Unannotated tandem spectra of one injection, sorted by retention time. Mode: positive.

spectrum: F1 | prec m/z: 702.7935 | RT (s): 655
m/z;I(rel) [%]
158.9653;50
190.9023;12
226.9529;100
227.9534;13
274.1392;22
294.9405;10
320.1412;32
337.1425;10
362.9269;24
364.9273;10
416.2056;13
430.9150;78
431.9160;15
498.8984;20
533.2999;12
566.8842;13
634.8716;15
641.4586;17
642.1694;11
699.7565;11
699.9921;11
700.4747;89

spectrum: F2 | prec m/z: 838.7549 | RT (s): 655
m/z;I(rel) [%]
90.9805;8
158.9665;8
161.9784;7
226.9520;100
227.9554;13
273.1438;8
291.1901;7
293.2256;9
294.9420;8
301.1807;7
362.9255;25
397.2234;7
430.9149;20
557.8391;9
566.8848;34
634.8801;12
700.4726;10
702.3329;8
702.8540;19
771.8814;7
835.5537;8
836.5687;8

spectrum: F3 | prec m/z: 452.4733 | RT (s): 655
m/z;I(rel) [%]
188.9771;70
215.0922;65
226.2471;61
226.9570;47
228.2359;78
228.2630;63
235.1263;49
252.8812;51
256.3007;68
260.8893;49
261.0244;100
270.2771;59
281.0804;87
318.8726;52
371.1497;54
385.1803;89
444.1534;56
449.4151;55
450.2428;78
450.3141;49

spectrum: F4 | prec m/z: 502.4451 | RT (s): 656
m/z;I(rel) [%]
120.9858;18
158.9623;35
164.9399;18
182.8968;19
184.8882;19
186.8877;23
226.9570;19
227.9536;18
228.9655;35
233.1079;18
311.7144;19
320.8704;32
372.2511;18
388.8477;32
389.9993;19
427.2783;21
437.2321;21
439.0606;18
500.2656;24
500.5173;100
500.5583;40
500.7096;22

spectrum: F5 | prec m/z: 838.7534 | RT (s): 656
m/z;I(rel) [%]
148.0002;7
158.9671;14
226.9508;100
294.9386;11
338.9025;8
352.9097;10
362.9267;25
388.8456;7
430.9096;11
437.1534;8
449.2595;7
502.5369;8
566.8904;28
567.8887;8
570.8438;7
634.8761;18
675.3445;9
702.8674;24
703.8691;9
770.8432;10
774.8372;8
836.5928;12

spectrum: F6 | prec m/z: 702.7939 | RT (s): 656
m/z;I(rel) [%]
158.9648;39
226.9526;100
292.1548;20
294.9419;10
320.1523;23
362.9287;21
430.9145;64
431.9062;9
446.2601;12
493.8716;9
498.8972;24
501.3154;8
518.7059;8
528.3250;20
566.8881;14
584.3922;13
588.3382;9
640.4556;24
641.4694;9
700.4752;63
700.5422;8
700.6735;9

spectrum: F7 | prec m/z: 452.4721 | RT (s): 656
m/z;I(rel) [%]
116.0555;48
131.8250;65
166.0894;54
170.0933;54
178.9888;48
181.0098;58
190.9794;60
226.2563;58
226.9531;53
229.2835;68
256.3019;46
261.0217;74
305.6732;63
313.7978;46
314.3796;50
363.0299;53
385.1827;88
387.3156;50
408.4623;63
413.2688;100
446.9722;53
450.4962;64

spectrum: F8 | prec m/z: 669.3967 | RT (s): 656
m/z;I(rel) [%]
158.9663;29
216.9320;24
226.9486;85
227.9528;28
228.9642;30
234.1085;23
277.1777;23
283.2653;28
294.9468;24
325.9150;23
336.9163;25
362.9258;100
430.9155;57
488.8300;23
498.9092;47
532.7905;23
533.7739;23
561.3418;29
572.5709;23
584.8541;24
640.4529;24
650.7203;25

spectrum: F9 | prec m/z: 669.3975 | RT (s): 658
m/z;I(rel) [%]
128.9507;33
132.9859;32
146.1204;46
158.9673;57
226.9513;100
235.1318;57
264.9874;38
301.2120;35
308.1587;33
311.2905;52
327.3067;32
362.9294;54
430.9151;46
432.9177;31
454.5216;32
496.8743;33
498.9042;45
599.8185;30
628.0586;41
640.4013;38
640.4567;33
667.4869;37

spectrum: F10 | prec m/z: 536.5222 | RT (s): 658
m/z;I(rel) [%]
184.8882;30
226.9544;27
228.9552;25
256.2595;27
258.2767;27
268.2952;25
284.2967;100
285.3074;27
304.9777;26
310.3247;37
317.2617;37
331.1592;28
336.8432;28
352.8237;35
441.2857;27
483.5385;24
492.5570;51
499.2618;30
504.3093;24
520.5384;43
533.8266;26
534.5920;31

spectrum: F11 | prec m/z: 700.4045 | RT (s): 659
m/z;I(rel) [%]
158.9627;19
226.9527;78
274.1451;17
293.1470;8
294.9397;20
312.2974;13
320.1504;17
352.2552;8
362.9279;22
401.4740;8
430.9145;100
431.9151;9
498.8994;22
528.3344;10
529.3283;9
566.8868;20
634.8823;16
640.4515;13
641.4524;21
669.4717;9
669.9441;11
698.4896;13

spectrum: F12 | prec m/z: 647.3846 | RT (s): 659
m/z;I(rel) [%]
48.9782;40
158.9661;39
201.9534;43
226.9490;100
230.9463;48
237.0677;42
238.9113;50
243.9399;76
252.8747;47
260.8860;40
308.8118;55
311.9267;38
362.9252;55
374.9043;39
378.0626;45
379.9134;39
423.1906;71
424.2105;48
430.9173;40
440.1571;38
444.8705;38
609.4371;40

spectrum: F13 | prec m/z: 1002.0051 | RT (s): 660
m/z;I(rel) [%]
218.9174;11
226.9497;35
227.9548;8
308.0604;7
357.1421;8
362.9200;17
388.8570;8
407.1396;8
447.9075;8
456.8421;8
494.5597;19
498.8893;12
519.3696;10
520.3763;12
521.5904;7
522.5969;100
523.5997;56
524.6196;11
525.8264;7
634.8730;10
660.8156;8
928.9962;7

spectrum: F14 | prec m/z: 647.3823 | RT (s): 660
m/z;I(rel) [%]
175.1385;19
226.9521;100
227.0048;19
237.1411;20
252.8798;19
285.3228;20
405.1904;24
424.1954;21
442.8664;37
442.9376;21
446.8900;19
468.3483;18
517.3174;25
535.3228;44
536.3281;21
537.3371;19
548.3713;19
611.4138;19
614.4085;17
621.3779;17
645.4856;20
645.8759;22

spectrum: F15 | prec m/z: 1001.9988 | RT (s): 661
m/z;I(rel) [%]
226.9541;28
294.9475;13
405.2385;8
422.8876;7
456.8452;12
468.5335;7
481.5137;8
493.3445;8
494.5650;10
508.4683;9
520.5476;13
522.0185;8
522.5938;100
523.5994;59
524.6051;10
543.7910;7
558.8417;8
566.8892;10
608.8819;7
702.8813;9
770.8336;8
838.8174;9

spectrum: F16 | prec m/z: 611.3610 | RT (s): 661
m/z;I(rel) [%]
158.9637;38
200.9572;42
226.9528;100
242.9184;40
296.3274;58
306.9193;41
336.9218;60
362.9310;60
378.8943;36
404.9159;63
474.9327;40
498.9247;59
502.3143;75
502.4959;37
525.4111;38
538.5970;62
576.3903;38
576.8815;57
592.4692;41
608.6154;48
609.4183;77
609.6611;46

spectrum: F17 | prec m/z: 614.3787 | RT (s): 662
m/z;I(rel) [%]
90.9804;14
136.1098;28
137.1134;14
158.9622;17
185.1315;16
198.9558;14
226.9536;31
311.9249;14
390.1904;17
391.1951;19
398.6761;14
408.0959;19
411.2415;15
457.8404;14
502.3116;100
503.3147;38
573.0798;19
609.4423;14
611.4202;90
611.9308;44
612.4226;38
614.3745;46

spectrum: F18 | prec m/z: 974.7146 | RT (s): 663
m/z;I(rel) [%]
158.9612;5
226.9519;13
294.9397;5
355.2196;3
362.9255;12
373.1612;3
430.9164;12
438.4996;8
494.5662;100
495.5693;40
496.5707;11
496.6065;5
497.5394;3
498.9073;5
522.5892;4
566.8925;7
765.7956;3
770.8442;6
838.8413;8
970.6564;4
971.7902;4
972.6486;4

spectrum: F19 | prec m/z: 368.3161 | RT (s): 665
m/z;I(rel) [%]
154.0719;7
184.8942;12
200.9480;6
210.2460;8
218.9145;6
234.2939;6
264.1326;6
282.3165;71
283.2250;7
283.3182;42
299.3358;8
301.1745;6
308.3318;22
309.3487;6
310.2016;6
326.0905;6
326.3412;100
327.3446;18
328.3466;7
329.2387;10
351.8894;6
366.7273;8

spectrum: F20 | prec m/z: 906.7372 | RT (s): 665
m/z;I(rel) [%]
158.9628;19
189.9630;8
226.9525;100
282.3142;14
283.2621;10
353.0550;9
362.9276;17
368.3519;9
369.3767;11
375.3387;10
400.1754;9
430.9164;54
494.5624;10
498.8993;15
499.9033;13
566.8808;14
633.4451;9
634.8792;21
635.8846;17
702.8735;17
770.8530;18
794.5739;9

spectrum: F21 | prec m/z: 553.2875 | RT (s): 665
m/z;I(rel) [%]
185.1261;5
216.9198;8
226.2620;5
226.9532;5
228.2298;5
238.0062;5
298.3454;4
315.1347;4
352.8083;5
352.8980;6
354.8932;4
441.2138;15
443.2436;6
455.3232;5
497.2806;100
498.2815;25
499.2958;9
538.3045;6
550.6284;6
551.0729;5
551.3571;7
551.6346;7

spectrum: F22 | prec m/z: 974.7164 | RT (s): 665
m/z;I(rel) [%]
158.9610;7
226.9522;20
362.9244;6
379.9260;5
430.9120;16
432.9272;5
438.5012;7
439.5068;5
494.5667;100
495.3578;5
495.5669;42
496.5756;11
498.9015;12
499.8906;6
566.8852;5
634.8782;10
770.8502;5
805.2895;5
838.8373;14
970.6703;5
971.7526;5
972.6846;8

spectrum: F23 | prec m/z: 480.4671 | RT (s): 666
m/z;I(rel) [%]
102.0865;13
144.1375;12
156.9476;16
158.9648;16
180.1829;14
197.0123;13
226.9538;13
228.2342;50
228.2635;16
229.2406;12
231.7511;12
242.2859;12
249.2045;17
256.2643;100
284.2926;15
326.3416;13
351.9448;13
413.3175;13
442.3175;13
464.5187;16
478.2343;16
478.7749;16

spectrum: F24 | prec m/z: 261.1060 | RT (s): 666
m/z;I(rel) [%]
105.9546;50
147.9029;52
178.9883;51
179.0096;46
180.1776;57
233.1212;56
234.1535;46
259.0262;32
259.1273;61
259.2796;100

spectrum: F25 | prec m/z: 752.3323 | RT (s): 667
m/z;I(rel) [%]
158.9603;8
169.0718;11
226.9492;15
252.0934;8
361.7783;9
489.8893;8
606.3748;10
619.9792;9
631.4309;14
654.3171;8
670.4490;11
682.8250;9
695.3350;10
695.4611;9
709.3807;100
710.3878;84
711.3820;69
712.3809;31
713.4037;14
714.3905;10
749.5150;20
749.5792;10

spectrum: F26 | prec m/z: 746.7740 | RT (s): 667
m/z;I(rel) [%]
158.9632;11
200.9514;9
216.9284;13
225.1615;7
227.9589;7
229.1231;7
232.8945;7
243.9396;7
329.2093;8
352.9012;7
393.2034;7
430.9123;7
474.9397;7
494.5652;22
610.9141;7
634.9825;7
653.2995;9
693.3427;14
709.3761;100
710.3808;29
711.3787;15
744.8256;10

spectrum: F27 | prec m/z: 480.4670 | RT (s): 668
m/z;I(rel) [%]
116.1042;14
144.1419;23
212.7745;15
214.2574;16
228.2314;41
229.2352;17
256.2634;100
258.2722;16
276.9311;14
284.2960;23
285.3001;15
291.1834;13
343.1671;16
345.2382;14
354.3710;14
363.1072;14
371.1598;15
442.1491;16
445.2635;14
461.4520;14
475.9827;14
478.2439;21

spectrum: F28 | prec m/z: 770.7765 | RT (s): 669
m/z;I(rel) [%]
122.0909;7
143.8125;7
158.9659;25
226.9510;100
235.1300;6
257.1254;6
362.9262;27
388.8507;9
401.2454;6
418.0268;8
426.2321;6
430.9141;23
431.8623;7
456.8471;6
481.5096;12
498.9024;40
566.9022;18
568.8791;6
634.8768;11
635.8691;9
702.8640;12
723.4807;7

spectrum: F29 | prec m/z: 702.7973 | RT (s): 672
m/z;I(rel) [%]
158.9635;37
164.1454;8
226.9514;100
236.1611;7
288.9843;6
316.0672;7
350.3933;8
357.1414;7
362.9286;14
430.9134;52
431.0816;8
438.2795;7
494.5740;7
498.8955;23
544.3841;7
566.8891;15
591.3880;28
669.4699;7
698.9803;13
699.5085;9
700.4833;11
700.7462;8

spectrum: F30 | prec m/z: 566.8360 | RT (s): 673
m/z;I(rel) [%]
158.9660;26
202.1028;6
226.9524;100
226.9917;10
247.8805;5
283.3192;5
294.9420;25
295.9468;5
362.9265;68
363.9268;10
364.9318;8
430.6521;6
430.9182;37
456.8647;5
497.1519;5
498.8957;6
521.5994;6
532.8804;5
534.3421;6
563.4066;5
563.5957;6
564.6211;12

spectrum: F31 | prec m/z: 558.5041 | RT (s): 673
m/z;I(rel) [%]
90.9764;44
139.0069;48
216.9230;61
255.2848;41
289.2990;43
335.1313;39
352.8914;47
353.1028;48
354.9074;55
362.9196;43
395.4001;46
488.4762;38
490.0255;46
498.9105;39
503.9858;42
516.5073;100
516.5400;45
555.3541;45
555.3963;38
555.8484;66
556.4379;46
556.5757;84

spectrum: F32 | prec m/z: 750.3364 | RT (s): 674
m/z;I(rel) [%]
107.9693;8
158.9658;19
226.9506;12
235.1378;9
270.3188;8
317.0585;8
320.8595;10
362.9225;8
515.8799;7
566.8835;8
600.8569;7
607.4479;8
636.3969;7
687.7733;9
693.3493;11
709.3814;100
710.3861;74
711.1918;11
711.3819;55
712.3787;24
746.8412;19
747.8591;19

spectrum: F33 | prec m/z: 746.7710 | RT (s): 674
m/z;I(rel) [%]
116.9981;9
133.9786;9
158.9617;17
200.9475;10
226.9495;16
228.9664;11
268.9617;9
371.1616;9
445.2642;9
446.8780;10
453.7651;9
472.8968;9
494.5609;22
495.5725;18
505.1658;12
542.9829;10
709.3806;100
710.3802;39
711.3837;35
744.4899;10
744.5617;10
744.8245;18

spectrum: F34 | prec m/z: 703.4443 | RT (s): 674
m/z;I(rel) [%]
158.9648;33
226.9518;58
227.9535;7
333.1488;6
362.9269;11
430.9133;100
431.9181;18
432.9193;8
440.2813;5
498.8988;14
566.8895;14
566.9401;6
591.3840;38
592.3926;14
634.8699;9
669.4611;5
672.4231;5
699.4801;5
699.9770;6
701.3436;7
701.4028;6
701.5228;10

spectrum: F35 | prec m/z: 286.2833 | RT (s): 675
m/z;I(rel) [%]
107.9692;31
250.1853;26
262.9205;27
263.8894;26
268.3015;27
284.2885;23
284.3312;100

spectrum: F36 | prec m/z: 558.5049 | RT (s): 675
m/z;I(rel) [%]
133.0863;38
158.9647;32
184.7738;32
200.8825;37
226.9453;51
262.8237;26
286.9581;28
352.9027;24
357.1412;25
421.2351;26
435.2021;25
456.5116;24
467.2283;25
488.8631;24
513.3923;25
516.5070;100
517.5156;45
519.5244;30
555.3787;26
555.4336;26
556.3425;26
556.8447;26

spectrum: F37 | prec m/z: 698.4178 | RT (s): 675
m/z;I(rel) [%]
158.9622;29
216.9311;13
226.9532;100
288.9211;11
295.0265;10
311.2939;17
362.9236;38
362.9862;10
367.1304;10
430.9106;61
439.2839;18
440.2739;10
459.0064;13
498.8970;34
509.1270;11
524.8627;12
566.8843;33
591.3810;15
681.5259;12
695.4814;11
695.9957;11
696.4210;11

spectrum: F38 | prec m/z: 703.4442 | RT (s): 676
m/z;I(rel) [%]
146.1269;11
158.9639;39
226.9522;83
349.1234;13
362.9275;31
367.1301;11
430.9128;100
431.9196;13
479.2611;25
480.2622;14
494.5680;12
498.9034;48
565.2115;11
566.8880;19
567.0297;11
591.3859;65
592.3943;47
634.8657;21
698.9907;12
699.4911;17
699.9846;13
701.5226;11

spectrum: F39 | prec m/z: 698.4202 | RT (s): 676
m/z;I(rel) [%]
78.0417;8
142.9380;7
158.9646;13
162.1067;6
163.0788;7
202.7821;7
226.9518;100
237.1588;7
294.9408;9
362.9252;21
430.9144;41
494.8114;7
555.3956;7
561.8671;7
566.8947;26
591.3801;12
634.8746;12
647.3712;7
659.7480;7
669.4794;9
696.5041;6
696.6447;14

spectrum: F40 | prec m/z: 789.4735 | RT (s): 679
m/z;I(rel) [%]
158.9643;54
161.0954;41
207.1038;27
216.9283;26
226.9513;100
265.9625;27
279.0878;89
280.0899;26
284.9763;24
297.1016;52
307.1595;27
362.9248;34
460.9700;24
583.8901;41
617.3996;36
650.8771;26
709.3878;32
729.5324;36
729.6287;25
757.5342;24
786.0637;25
787.1464;27

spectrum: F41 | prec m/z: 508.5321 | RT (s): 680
m/z;I(rel) [%]
177.1744;38
226.9532;36
230.9306;43
256.2660;51
257.2771;49
270.2745;35
272.3115;39
284.2937;100
289.1465;39
312.3332;77
371.1619;97
372.1715;54
373.1599;37
398.7702;35
413.2683;36
453.5444;39
469.3239;37
475.3147;36
492.5530;43
505.3611;38
505.5188;38
506.5713;43

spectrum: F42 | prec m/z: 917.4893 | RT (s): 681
m/z;I(rel) [%]
158.9645;62
226.9508;100
240.0945;34
257.1032;37
302.9884;34
362.9271;58
383.4119;44
404.0847;35
446.2973;51
448.2921;42
473.2433;35
495.5662;36
498.9088;69
565.9624;48
575.2617;41
643.0853;35
789.9676;35
838.8210;34
856.6034;34
885.5692;36
914.6791;51
915.6253;52

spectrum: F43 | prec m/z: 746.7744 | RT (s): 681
m/z;I(rel) [%]
158.9602;5
207.1379;4
226.9523;9
243.9454;5
349.9760;5
362.9269;6
378.8977;5
385.8862;5
430.9182;5
444.8604;4
472.8992;11
494.5163;5
494.5649;9
521.9126;4
525.3596;6
601.5569;5
693.3427;7
709.3807;100
710.3867;31
711.3823;15
743.5564;5
744.8346;7

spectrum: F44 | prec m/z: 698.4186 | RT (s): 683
m/z;I(rel) [%]
158.9626;28
181.0505;16
216.9233;14
226.9524;88
227.9536;20
294.9429;15
362.9251;15
430.9120;100
437.2051;12
439.2696;22
479.2509;11
498.9070;24
533.8495;14
566.8900;55
567.8973;15
591.3896;39
634.8840;10
689.0153;11
689.5325;12
695.4601;13
695.9973;18
696.6429;19

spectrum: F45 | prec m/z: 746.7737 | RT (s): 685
m/z;I(rel) [%]
147.0932;8
169.0457;6
226.9521;18
239.1735;6
252.8772;6
268.2941;6
313.0813;6
362.9268;9
368.9054;6
371.1715;7
404.9252;9
472.9232;6
512.9956;6
677.4703;6
693.3525;15
707.5505;6
709.3784;100
710.3863;11
711.3749;16
714.7036;6
714.7727;6
744.8245;10

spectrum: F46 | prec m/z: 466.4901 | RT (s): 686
m/z;I(rel) [%]
108.0891;45
223.9118;39
226.9492;76
228.2260;51
242.2863;40
243.2900;42
257.1000;44
264.0056;38
270.2990;39
304.9624;43
353.3156;43
362.9269;40
374.9648;37
428.1570;46
447.3194;45
449.1393;44
463.2778;56
463.7614;37
463.7934;46
464.1920;42
464.2306;36
464.5195;100

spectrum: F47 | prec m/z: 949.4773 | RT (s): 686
m/z;I(rel) [%]
200.9541;9
226.9534;42
236.1365;10
270.9733;9
277.6967;9
408.2151;9
408.7661;9
503.2446;100
504.2460;55
505.2445;12
566.2466;12
593.2733;11
621.2709;14
647.2820;16
667.2881;9
675.2762;16
681.2805;15
707.3047;52
708.3114;44
873.5447;10
917.5407;12
932.5813;9

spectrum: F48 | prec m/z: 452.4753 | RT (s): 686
m/z;I(rel) [%]
111.1202;64
135.0516;51
158.9631;56
187.0337;51
201.9725;49
214.2692;52
216.9134;50
228.2694;63
239.8540;52
242.2855;45
245.9479;50
261.0184;59
272.9127;51
282.9975;55
287.9937;56
301.1726;50
325.2097;51
366.3566;48
383.8873;48
393.2106;47
409.2490;51
450.3790;100

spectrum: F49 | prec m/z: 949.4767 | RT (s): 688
m/z;I(rel) [%]
158.9614;9
197.1180;7
226.9478;15
247.1381;6
305.1742;6
503.2449;100
504.2460;69
505.2578;13
593.2589;6
594.2822;6
594.3405;5
621.2708;11
622.2745;10
633.2645;7
639.2697;7
648.2902;7
649.2818;7
707.3073;43
708.3113;25
709.3109;13
874.5499;8
918.5215;6

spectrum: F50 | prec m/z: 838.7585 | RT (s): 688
m/z;I(rel) [%]
91.9812;10
146.1204;8
158.9641;16
165.1614;7
226.9527;100
227.1960;9
268.9852;8
294.9364;20
320.8641;12
352.9064;9
362.9257;17
430.9112;61
494.5651;12
498.8987;17
566.8873;32
608.6688;9
634.8781;30
702.8630;34
703.5096;15
704.5209;10
760.7400;8
774.4619;9

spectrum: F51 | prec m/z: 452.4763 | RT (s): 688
m/z;I(rel) [%]
153.0923;40
165.0515;39
187.0309;38
190.0802;41
190.9796;45
226.9531;56
228.2678;35
241.2704;42
242.2834;41
250.9157;36
256.3028;42
259.0274;41
338.8531;46
362.3833;46
364.1734;47
385.1723;100
410.9049;41
413.2593;49
445.7128;35
450.2034;36
450.4346;35
450.8486;41

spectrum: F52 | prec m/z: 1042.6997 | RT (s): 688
m/z;I(rel) [%]
158.9617;9
161.0294;10
226.9512;79
294.9350;9
321.1529;14
357.0656;10
362.9279;100
404.9247;9
430.9134;54
442.9152;11
494.5643;16
498.8945;18
502.4940;10
524.6023;16
568.4898;13
634.8759;15
689.8716;11
770.8604;11
905.8849;11
906.8449;18
931.7848;11
974.8130;21

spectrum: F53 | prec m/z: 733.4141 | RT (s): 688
m/z;I(rel) [%]
158.9648;45
226.9507;100
239.2379;23
279.0850;30
297.0938;38
362.9214;67
430.9135;69
494.5656;37
498.9014;33
522.5977;29
561.3362;49
562.3447;31
566.8846;38
618.3976;52
621.3674;38
673.4621;32
674.4751;27
699.4850;43
730.5129;44
730.8173;25
731.5436;22
731.5963;38

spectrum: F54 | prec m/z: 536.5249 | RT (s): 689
m/z;I(rel) [%]
97.1004;30
112.0768;36
184.8929;31
198.1926;33
200.2009;38
226.9519;72
284.2978;100
335.1459;43
365.8315;42
375.8828;32
377.9689;34
398.7372;32
430.9247;34
471.3258;31
493.1977;31
494.5218;38
495.5471;33
507.3014;32
533.3436;53
533.5444;55
533.8334;69
534.3329;65

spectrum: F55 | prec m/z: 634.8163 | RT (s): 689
m/z;I(rel) [%]
90.9745;9
107.9631;9
158.9655;50
226.9542;100
227.9498;9
278.2975;10
353.0953;10
362.9273;56
364.9338;9
372.9756;10
404.2570;10
427.2767;10
430.9153;54
432.3178;10
498.8981;12
536.5780;13
537.5733;10
577.6031;9
595.4916;10
609.3228;11
631.4296;9
632.2772;9

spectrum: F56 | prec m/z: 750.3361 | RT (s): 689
m/z;I(rel) [%]
135.0055;4
226.9509;11
241.0205;6
362.9286;11
430.9156;6
460.3505;4
466.5126;7
506.3495;5
566.8765;6
576.3938;8
632.4273;4
693.3459;4
709.3818;100
710.3796;35
711.3784;36
712.3796;14
713.3923;5
715.5180;4
746.8427;8
747.1093;4
747.8464;11
748.5320;16

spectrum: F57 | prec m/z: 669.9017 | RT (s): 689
m/z;I(rel) [%]
68.0394;12
158.9632;12
226.9514;100
242.9273;11
264.9314;9
264.9670;9
311.0356;11
311.3015;14
336.9223;9
362.9272;24
363.9310;9
364.9414;9
402.3947;10
430.9123;23
431.9225;9
498.9027;9
555.0540;11
610.4924;10
636.3818;9
666.7285;10
667.5817;9
667.9879;10

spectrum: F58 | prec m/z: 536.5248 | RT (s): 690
m/z;I(rel) [%]
198.2179;22
216.9283;25
226.9523;91
227.9534;24
232.0995;25
235.9931;22
257.2631;22
270.3222;23
282.3184;22
284.2957;100
285.2972;38
362.9259;25
369.0013;23
400.7998;28
447.3031;24
460.9572;24
467.2846;25
482.5222;34
533.3189;23
534.3588;25
534.5639;64
534.6827;23

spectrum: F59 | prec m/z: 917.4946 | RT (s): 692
m/z;I(rel) [%]
158.9645;46
226.9515;100
243.1783;19
311.1826;19
362.9217;40
371.1635;27
383.4078;18
386.3708;19
430.9186;30
454.5025;19
508.8303;22
522.2380;19
636.9083;18
749.9121;18
789.9864;32
833.7682;19
854.5693;26
885.5399;26
886.5623;26
914.5878;94
914.6706;31
915.5959;23

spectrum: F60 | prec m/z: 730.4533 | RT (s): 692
m/z;I(rel) [%]
129.0767;25
189.0953;23
226.9527;100
235.0992;41
237.0770;26
251.0920;52
252.8767;30
279.0872;71
321.8595;30
430.9191;42
498.8976;23
505.2681;23
544.3350;23
561.3401;60
621.3661;28
660.7985;27
673.4604;78
685.4355;33
686.4387;31
727.6011;27
727.9987;51
728.4912;44

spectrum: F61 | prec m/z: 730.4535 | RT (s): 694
m/z;I(rel) [%]
104.0154;25
158.9630;26
179.1051;22
207.0957;26
216.9210;28
226.9534;76
252.8758;22
261.0787;29
279.0852;100
297.1013;23
298.9114;21
430.9144;72
456.8497;21
494.5656;24
561.3366;37
618.4009;45
673.4594;62
685.4362;50
686.4295;35
727.5144;51
728.0064;30
728.5052;25

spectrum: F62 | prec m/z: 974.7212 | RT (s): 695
m/z;I(rel) [%]
158.9667;31
164.0940;9
226.9517;100
227.9508;14
294.9354;15
326.9052;9
362.9228;49
363.9339;15
378.2388;9
400.1853;10
411.1223;10
430.9195;41
466.5210;10
494.5677;20
498.9128;15
702.8655;19
704.8733;9
834.8131;10
838.8372;23
839.8257;10
906.8180;10
971.5586;11

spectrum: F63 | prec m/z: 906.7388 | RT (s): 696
m/z;I(rel) [%]
200.9554;6
226.9514;100
227.0038;6
294.9381;10
362.9258;11
430.6880;6
430.9194;16
432.9168;6
466.5325;6
498.8999;17
562.6684;9
566.8864;19
567.9010;6
634.8743;27
638.7516;7
702.8652;13
703.8666;8
770.8503;38
838.8294;7
873.5783;7
903.7088;8
904.5464;8

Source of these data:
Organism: Cyanobacteria
MS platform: maXis
Preparation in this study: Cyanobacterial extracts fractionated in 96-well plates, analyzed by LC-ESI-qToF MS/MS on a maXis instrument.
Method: LC-ESI-qToF MS/MS, maXis
Title: Cyanobacteria
Repository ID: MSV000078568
